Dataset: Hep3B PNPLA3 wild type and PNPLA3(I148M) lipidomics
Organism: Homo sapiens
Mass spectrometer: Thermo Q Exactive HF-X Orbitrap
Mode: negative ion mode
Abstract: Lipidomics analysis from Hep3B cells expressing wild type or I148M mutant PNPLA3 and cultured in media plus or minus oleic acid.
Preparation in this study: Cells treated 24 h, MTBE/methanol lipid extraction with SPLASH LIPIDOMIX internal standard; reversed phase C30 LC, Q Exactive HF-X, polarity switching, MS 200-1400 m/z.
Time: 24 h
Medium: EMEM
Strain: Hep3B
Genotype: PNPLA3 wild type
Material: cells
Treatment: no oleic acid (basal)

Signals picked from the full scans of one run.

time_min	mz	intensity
24.22	816.607	5.1e4
24.22	711.654	4.0e4
24.24	748.619	7.4e4
24.24	713.538	6.5e4
24.28	471.387	4.3e4
24.31	249.031	5.9e4
24.34	583.531	2.9e5
24.34	611.563	2.2e5
24.34	465.431	4.5e4
24.36	710.650	1.4e5
24.36	500.439	1.3e5
24.36	668.627	6.6e4
24.36	810.910	4.3e4
24.37	732.625	5.7e4
24.37	249.035	5.1e4
24.37	1007.898	5.0e4
24.39	1095.853	1.2e5
24.39	529.471	5.9e4
24.39	703.591	4.6e4
24.45	214.365	6.6e4
24.46	597.547	6.6e4
24.46	685.506	6.0e4
24.48	839.619	1.2e5
24.48	777.634	1.1e5
24.48	1029.873	9.7e4
24.49	471.404	7.3e4
24.50	798.606	3.6e5
24.50	793.629	2.7e5
24.50	541.485	1.0e5
24.50	738.583	6.0e4
24.50	741.569	4.2e4
24.54	265.148	4.8e4
24.57	657.475	7.2e4
24.57	525.471	5.4e4
24.60	860.591	2.8e5
24.60	677.544	7.1e4
24.63	799.610	1.2e5
24.63	778.638	5.7e4
24.63	570.518	4.2e4
24.67	204.970	4.0e4
24.69	1142.846	4.4e4
24.70	715.613	9.3e4
24.72	615.503	4.6e4
24.73	214.362	7.0e4
24.73	629.443	5.5e4
24.73	249.032	4.8e4
24.74	248.972	1.9e5
24.74	556.502	1.8e5
24.74	795.588	5.2e4
24.74	625.578	4.0e4
24.78	742.923	4.2e4
24.82	569.515	8.4e4
24.83	736.585	1.4e5
24.83	811.582	9.0e4
24.83	761.605	6.5e4
24.83	857.572	4.2e4
24.85	1012.875	7.6e4
24.85	742.633	6.0e4
24.87	248.973	1.9e5
24.87	249.030	4.1e4
24.90	724.689	4.3e4
24.91	861.593	1.2e5
24.91	1141.844	5.0e4
24.93	714.844	4.0e4
24.94	719.587	1.2e5
24.94	1096.857	8.3e4
24.95	840.622	7.7e4
24.97	762.601	2.3e5
25.00	843.593	2.8e5
25.02	236.930	3.2e5
25.02	204.940	2.4e5
25.02	233.930	2.4e5
25.02	230.931	1.7e5
25.02	234.929	1.7e5
25.02	232.930	1.4e5
25.02	203.941	9.6e4
25.02	229.090	6.1e4
25.02	201.940	4.3e4
25.03	656.885	2.9e5
25.03	724.873	2.1e5
25.03	367.907	1.6e5
25.03	288.140	1.4e5
25.03	202.939	1.4e5
25.03	792.861	1.2e5
25.03	718.855	8.7e4
25.03	206.942	8.6e4
25.03	371.901	8.5e4
25.03	439.888	6.8e4
25.03	702.879	6.7e4
25.03	435.894	6.7e4
25.03	274.088	6.6e4
25.03	860.848	6.5e4
25.03	506.982	4.3e4
25.05	400.909	3.5e5
25.05	446.905	3.1e5
25.05	468.897	3.0e5
25.05	536.884	2.7e5
25.05	430.928	2.6e5
25.05	514.893	2.3e5
25.05	604.872	2.3e5
25.05	582.880	1.9e5
25.05	498.916	1.5e5
25.05	672.859	1.5e5
25.05	650.867	1.3e5
25.05	566.904	1.2e5
25.05	740.848	1.0e5
25.05	634.891	9.1e4
25.05	396.891	7.5e4
25.05	336.942	7.5e4
25.05	598.855	7.4e4
25.05	808.835	7.0e4
25.05	462.880	7.0e4
25.05	530.867	6.8e4
25.05	786.843	6.6e4
25.05	666.843	6.1e4
25.05	484.871	6.1e4
25.05	254.917	6.0e4
25.05	492.898	5.7e4
25.05	404.929	5.2e4
25.05	620.846	5.2e4
25.05	260.036	4.4e4
25.05	348.896	4.1e4
25.05	464.879	4.1e4
25.06	362.876	1.1e5
25.06	394.892	1.0e5
25.06	424.911	9.3e4
25.06	328.904	8.4e4
25.06	326.905	6.3e4
25.06	268.954	5.8e4
25.06	560.886	4.9e4
25.06	408.934	4.6e4
25.06	258.917	4.3e4
25.06	476.921	4.3e4
25.06	416.883	4.1e4
25.06	245.983	4.0e4
25.08	288.937	2.8e5
25.08	272.959	1.1e5
25.08	356.924	1.0e5
25.08	260.916	8.9e4
25.08	340.946	5.5e4
25.08	257.919	4.3e4
25.09	576.863	4.0e4
25.13	508.876	4.9e4
25.14	220.877	2.7e5
25.14	219.878	2.5e5
25.14	216.879	2.2e5
25.14	352.854	2.0e5
25.14	221.878	1.7e5
25.14	218.878	1.6e5
25.14	224.880	1.6e5
25.14	225.897	1.6e5
25.14	557.834	1.1e5
25.14	660.710	8.7e4
25.14	227.894	6.1e4
25.16	348.859	1.0e5
25.16	500.785	9.4e4
25.16	469.781	8.1e4
25.16	390.871	6.5e4
25.16	440.889	6.2e4
25.16	207.931	5.5e4
25.16	673.482	5.1e4
25.16	539.787	4.9e4
25.16	229.937	4.6e4
25.16	511.792	4.5e4
25.16	365.884	4.4e4
25.17	212.881	2.9e5
25.17	203.060	2.1e5
25.17	372.901	1.1e5
25.17	322.887	7.4e4
25.17	256.874	6.3e4
25.17	214.879	6.0e4
25.17	804.576	5.9e4
25.17	235.085	4.3e4
25.17	647.466	4.2e4
25.17	258.872	4.1e4
25.19	232.764	1.1e5
25.19	234.761	7.6e4
25.19	434.872	7.1e4
25.19	230.766	6.6e4
25.19	217.112	5.8e4
25.21	256.955	4.2e4
25.24	502.859	5.2e4
25.26	242.498	4.3e4
25.28	570.847	5.0e4
25.29	242.994	8.1e4
25.34	486.003	5.0e4
25.86	232.931	3.8e5
25.86	390.870	2.6e5
25.86	233.930	2.3e5
25.86	207.931	2.0e5
25.86	229.937	1.9e5
25.86	367.906	1.2e5
25.86	362.876	1.0e5
25.86	325.184	9.3e4
25.86	265.148	8.2e4
25.86	209.926	4.9e4
25.86	776.545	4.6e4
25.86	365.884	4.2e4
25.86	322.887	4.1e4
25.93	232.931	5.0e4
25.93	390.871	4.3e4
